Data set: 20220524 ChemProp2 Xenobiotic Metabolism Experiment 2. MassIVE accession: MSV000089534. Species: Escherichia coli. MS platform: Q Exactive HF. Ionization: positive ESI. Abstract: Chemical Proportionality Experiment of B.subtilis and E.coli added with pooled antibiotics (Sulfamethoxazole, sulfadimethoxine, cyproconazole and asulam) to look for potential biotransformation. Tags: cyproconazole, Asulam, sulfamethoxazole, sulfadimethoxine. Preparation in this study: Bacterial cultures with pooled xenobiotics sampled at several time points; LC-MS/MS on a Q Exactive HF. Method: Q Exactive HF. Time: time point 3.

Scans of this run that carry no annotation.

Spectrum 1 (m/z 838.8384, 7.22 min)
idx mass/charge RelativeIntensity
1 90.9771 43
2 158.9639 49
3 217.9634 13
4 217.9898 5
5 226.9513 100
6 294.9379 5
7 362.9247 20
8 430.9149 5

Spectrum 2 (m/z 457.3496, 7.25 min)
idx mass/charge RelativeIntensity
1 103.8757 6
2 184.8897 13
3 252.8752 9
4 303.3104 12
5 303.3496 11
6 392.0928 6
7 457.3519 100

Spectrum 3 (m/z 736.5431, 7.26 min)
idx mass/charge RelativeIntensity
1 57.0706 13
2 74.0970 100
3 217.9900 12
4 218.0167 20
5 303.3199 4
6 439.2019 8
7 495.2644 11

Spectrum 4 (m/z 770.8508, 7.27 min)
idx mass/charge RelativeIntensity
1 90.9771 57
2 158.9641 57
3 219.0060 12
4 226.9514 100
5 362.9271 8

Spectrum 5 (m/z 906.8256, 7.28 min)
idx mass/charge RelativeIntensity
1 90.9771 44
2 158.9640 44
3 226.9513 100
4 226.9765 5
5 294.9384 4
6 362.9271 20
7 430.9119 6

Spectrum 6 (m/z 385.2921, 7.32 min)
idx mass/charge RelativeIntensity
1 195.0391 5
2 224.8866 17
3 250.0660 6
4 385.2927 100

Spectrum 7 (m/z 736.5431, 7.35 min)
idx mass/charge RelativeIntensity
1 57.0705 15
2 74.0970 100
3 226.9518 5
4 303.3246 4
5 383.1418 5
6 439.1990 6
7 495.2657 10
8 551.3291 5

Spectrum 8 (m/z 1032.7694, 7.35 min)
idx mass/charge RelativeIntensity
1 80.9481 17
2 82.0797 6
3 90.9769 37
4 158.9638 50
5 195.8154 7
6 216.9221 53
7 221.9910 28
8 226.9510 100
9 352.8979 29
10 362.9255 9
11 420.8844 23
12 430.9163 9
13 510.0052 6

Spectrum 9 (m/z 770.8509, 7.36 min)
idx mass/charge RelativeIntensity
1 90.9771 60
2 158.9639 59
3 219.0150 9
4 226.9513 100
5 362.9249 7

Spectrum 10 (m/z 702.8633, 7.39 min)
idx mass/charge RelativeIntensity
1 90.9771 67
2 158.9641 60
3 226.9513 100
4 362.9294 5

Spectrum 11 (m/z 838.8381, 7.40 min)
idx mass/charge RelativeIntensity
1 90.9771 47
2 158.9639 53
3 219.1548 11
4 226.9514 100
5 294.9390 4
6 362.9251 18
7 430.9121 6

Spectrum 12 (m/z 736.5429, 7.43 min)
idx mass/charge RelativeIntensity
1 57.0706 13
2 74.0970 100
3 224.1845 4
4 226.9502 4
5 383.1392 5
6 439.2046 5
7 495.2661 11
8 551.3260 4
